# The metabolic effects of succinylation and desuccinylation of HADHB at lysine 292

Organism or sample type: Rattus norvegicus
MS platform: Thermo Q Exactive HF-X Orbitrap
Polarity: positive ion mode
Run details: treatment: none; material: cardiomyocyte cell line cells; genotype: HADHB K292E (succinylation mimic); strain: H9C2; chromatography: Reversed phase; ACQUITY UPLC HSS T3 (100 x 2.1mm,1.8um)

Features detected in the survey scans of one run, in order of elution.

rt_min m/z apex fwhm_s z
0.84 246.8682 1.9e6 11 -
0.84 592.6148 1.8e6 7 -
0.86 654.6591 7.4e6 10 -
0.86 192.9615 5.4e6 7 -
0.86 410.7575 5.1e6 10 -
0.86 472.7113 4.2e6 11 -
0.86 434.8029 4.2e6 5 -
0.86 528.6735 4.0e6 13 -
0.86 770.5744 3.8e6 9 -
0.86 656.6445 3.8e6 9 -
0.86 586.6300 3.5e6 13 -
0.86 79.9905 3.3e6 11 -
0.86 494.7581 3.2e6 9 -
0.86 830.5187 2.7e6 8 -
0.86 772.5630 2.6e6 8 -
0.86 426.7933 2.6e6 5 -
0.86 768.5789 2.6e6 8 -
0.86 368.8345 2.5e6 5 -
0.86 542.7080 2.4e6 5 -
0.86 484.7492 2.1e6 3 -
0.86 550.7218 2.1e6 4 -
0.86 626.6190 1.7e6 8 -
0.87 628.6161 6.6e6 13 -
0.87 342.8468 3.9e6 10 -
0.87 588.6281 3.9e6 7 -
0.87 402.8022 1.6e6 5 -
0.87 578.6273 1.5e6 3 -
0.87 552.6484 1.5e6 4 -
0.88 588.6186 4.1e6 7 -
0.88 808.4845 3.1e6 10 -
0.88 342.8197 2.8e6 15 -
0.88 644.5844 2.7e6 12 -
0.88 650.5725 2.4e6 9 -
0.88 820.4619 2.3e6 12 -
0.88 920.3959 1.6e6 4 -
0.88 216.8805 1.4e6 4 -
0.89 634.5902 7.5e6 14 -
0.89 804.4864 3.7e6 7 -
0.89 532.6560 3.1e6 8 -
0.89 866.4310 3.0e6 4 -
